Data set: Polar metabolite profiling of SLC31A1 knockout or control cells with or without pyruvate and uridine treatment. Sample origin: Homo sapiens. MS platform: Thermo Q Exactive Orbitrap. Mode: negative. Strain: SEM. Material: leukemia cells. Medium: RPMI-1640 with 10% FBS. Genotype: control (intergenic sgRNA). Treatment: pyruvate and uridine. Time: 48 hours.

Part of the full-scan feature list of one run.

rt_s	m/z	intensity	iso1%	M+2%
1076	645.293	1.6e5	-	-
1077	96.988	1.5e6	-	-
1077	187.955	1.4e6	-	-
1077	171.960	8.0e5	-	-
1077	163.994	5.9e5	-	-
1077	825.231	4.3e5	-	-
1077	243.979	3.6e5	-	-
1077	845.230	3.5e5	-	-
1077	99.006	3.4e5	-	-
1077	124.972	3.1e5	-	-
1077	388.887	2.3e5	-	-
1077	984.180	2.1e5	-	-
1077	100.002	1.9e5	-	-
1077	628.831	1.9e5	-	-
1077	754.756	1.6e5	-	-
1077	694.805	1.3e5	-	-
1077	76.200	1.3e5	-	-
1077	138.999	1.2e5	-	-
1077	70.313	1.1e5	-	-
1077	295.039	9.7e4	-	-
1077	611.815	8.7e4	-	-
1078	480.853	9.4e5	-	-
1078	686.781	3.3e5	-	-
1078	387.879	1.1e5	-	-
1078	555.826	1.1e5	-	-
1078	844.728	1.6e6	-	-
1078	588.836	4.0e5	-	-
1078	185.976	4.0e5	-	-
1078	739.762	3.6e5	-	-
1078	826.735	3.1e5	-	-
1078	449.861	3.0e5	-	-
1078	706.784	2.4e5	-	-
1078	182.005	1.7e5	-	-
1078	454.352	1.7e5	-	-
1078	98.025	1.5e5	-	-
1078	840.764	1.5e5	-	-
1078	417.903	1.5e5	-	-
1078	122.025	1.4e5	-	-
1078	646.791	1.1e5	-	-
1078	229.966	1.1e5	-	-
1078	383.889	1.1e5	-	-
1078	242.946	9.6e4	-	-
1078	363.887	9.2e4	-	-
1078	411.885	7.4e4	-	-
1080	343.897	5.5e5	-	-
1080	895.373	4.4e5	-	-
1080	167.961	3.8e5	-	-
1080	620.816	2.6e5	-	-
1080	266.929	1.8e5	-	-
1080	909.713	1.5e5	-	-
1080	310.953	1.2e5	-	-
1080	898.712	1.1e5	-	-
1080	204.990	1.1e5	-	-
1080	83.726	1.1e5	-	-
1080	417.862	1.1e5	-	-
1080	285.990	1.1e5	-	-
1080	590.816	1.1e5	-	-
1080	162.938	7.6e4	-	-
1081	162.953	5.3e5	-	-
1081	271.946	2.0e5	-	-
1081	386.882	1.4e5	-	-
1081	229.020	1.3e5	-	-
1081	188.956	1.3e5	-	-
1081	113.024	8.4e4	-	-
1083	306.922	1.6e5	-	-
1083	270.962	1.1e5	-	-
1083	483.874	1.1e5	-	-
1083	178.992	9.5e4	-	-
1083	188.870	7.7e4	-	-
1084	825.397	1.7e5	-	-
1084	112.988	1.3e5	-	-
1084	726.780	1.2e5	-	-
1084	315.902	1.0e5	-	-
1084	220.919	9.9e4	-	-
1084	246.930	8.8e4	-	-
1084	305.920	7.5e4	-	-
1084	434.857	7.0e4	-	-
1085	122.025	1.6e5	-	-
1085	123.004	1.2e5	-	-
1085	162.982	7.8e4	-	-
1085	102.990	7.4e4	-	-
1085	540.819	7.2e4	-	-
1087	162.905	2.1e5	-	-
1087	228.841	1.2e5	-	-
1087	139.001	7.3e4	-	-
1087	222.927	7.1e4	-	-
1088	297.914	8.7e4	-	-
1088	878.710	8.3e4	-	-
1088	759.412	8.2e4	-	-
1088	81.015	8.0e4	-	-
1088	621.289	7.9e4	-	-
1090	726.751	2.9e5	-	-
1090	746.747	2.8e5	-	-
1090	693.766	2.2e5	36	-
1090	799.731	1.8e5	-	-
1090	122.972	1.6e5	-	-
1090	852.716	1.5e5	-	-
1090	905.695	1.4e5	-	-
1090	98.024	1.1e5	-	-
1090	356.375	9.0e4	-	-
1090	103.028	8.2e4	-	-
1090	376.371	7.8e4	-	-
1091	620.786	2.4e5	18	-
1091	567.802	2.2e5	26	-
1091	408.855	8.2e5	14	-
1091	779.734	2.0e5	-	-
1091	832.715	1.6e5	-	-
1091	885.699	1.3e5	-	-
1091	587.798	1.3e5	-	-
1091	461.837	9.1e4	-	-
1091	200.957	8.9e4	-	-
1093	562.800	5.8e5	-	-
1093	640.782	2.2e5	-	-
1093	668.765	1.8e5	16	22
1093	522.806	1.0e6	8	-
1093	355.873	9.7e5	13	-
1093	375.869	6.2e5	11	-
1093	840.706	4.4e5	20	-
1093	673.769	3.2e5	16	-
1093	946.671	2.6e5	-	-
1093	681.757	1.6e5	30	-
1093	754.736	1.3e5	-	-
1093	774.732	9.4e4	-	-
1094	628.773	6.9e5	12	-
1094	352.868	1.8e5	-	-
1094	456.835	1.6e6	5	-
1094	734.738	4.0e5	-	-
1094	418.840	2.0e5	-	-
1094	701.752	1.6e5	-	-
1094	342.883	1.6e5	-	-
1094	787.720	1.4e5	-	-
1094	575.789	1.3e5	28	-
1094	409.357	1.0e5	-	-
1094	595.786	9.4e4	-	-
1094	500.824	8.1e4	-	-
1096	326.909	2.1e5	-	-
1096	648.769	1.7e5	-	-
1096	498.845	9.8e4	-	-
1096	856.679	2.5e5	-	-
1096	750.714	2.4e5	-	-
1096	742.725	1.3e5	-	-
1096	762.724	9.9e4	-	-
1096	524.805	9.4e4	-	-
1097	383.856	2.3e5	23	-
1097	417.844	1.7e5	-	-
1097	139.976	8.5e5	-	-
1097	472.809	6.6e5	7	15
1097	206.911	5.2e5	-	-
1097	538.780	5.1e5	7	14
1097	284.898	4.7e5	-	-
1097	644.747	3.5e5	-	-
1097	285.932	2.2e5	-	-
1097	269.901	1.8e5	-	-
1097	689.744	1.7e5	28	-
1097	309.894	1.7e5	-	-
1097	392.881	1.6e5	-	-
1097	351.874	1.6e5	-	-
1097	432.873	1.4e5	-	-
1097	709.740	1.3e5	-	-
1097	636.760	1.3e5	29	-
1097	962.645	1.3e5	-	-
1097	469.824	1.1e5	-	-
1097	684.741	9.7e4	-	-
1097	477.811	9.6e4	31	-
1097	415.859	9.1e4	-	-
1097	293.899	9.0e4	-	-
1097	795.708	8.4e4	-	-
1097	272.901	7.7e4	-	-
1099	363.860	2.9e5	-	-
1099	302.891	1.1e5	-	-
1099	603.772	8.7e4	-	-
1099	286.916	2.7e5	-	-
1099	424.829	2.4e5	-	-
1099	391.842	1.3e5	-	-
1099	656.756	1.3e5	23	-
1099	664.743	9.3e4	47	-
1099	705.717	8.6e4	-	-
1099	978.619	8.5e4	-	-
1099	583.777	8.0e4	26	-
1099	203.929	7.9e4	-	-
1099	778.698	7.5e4	-	-
1100	432.816	1.3e6	6	13
1100	578.774	2.6e5	7	22
1100	325.925	1.0e5	-	-
1100	672.730	8.0e4	43	-
1100	611.762	7.8e4	-	-
1100	111.009	3.9e5	-	-
1100	220.945	2.7e5	-	-
1100	371.847	1.7e5	22	-
1100	766.688	1.6e5	-	-
1100	288.896	1.5e5	-	-
1100	872.653	1.4e5	-	-
1100	219.961	1.2e5	-	-
1100	697.731	1.0e5	38	-
1100	246.910	9.0e4	-	-
1100	591.763	8.7e4	-	-
1100	156.952	8.4e4	-	-
1102	652.734	8.4e4	-	-
1102	485.798	7.7e4	36	-
1102	366.845	1.4e6	5	13
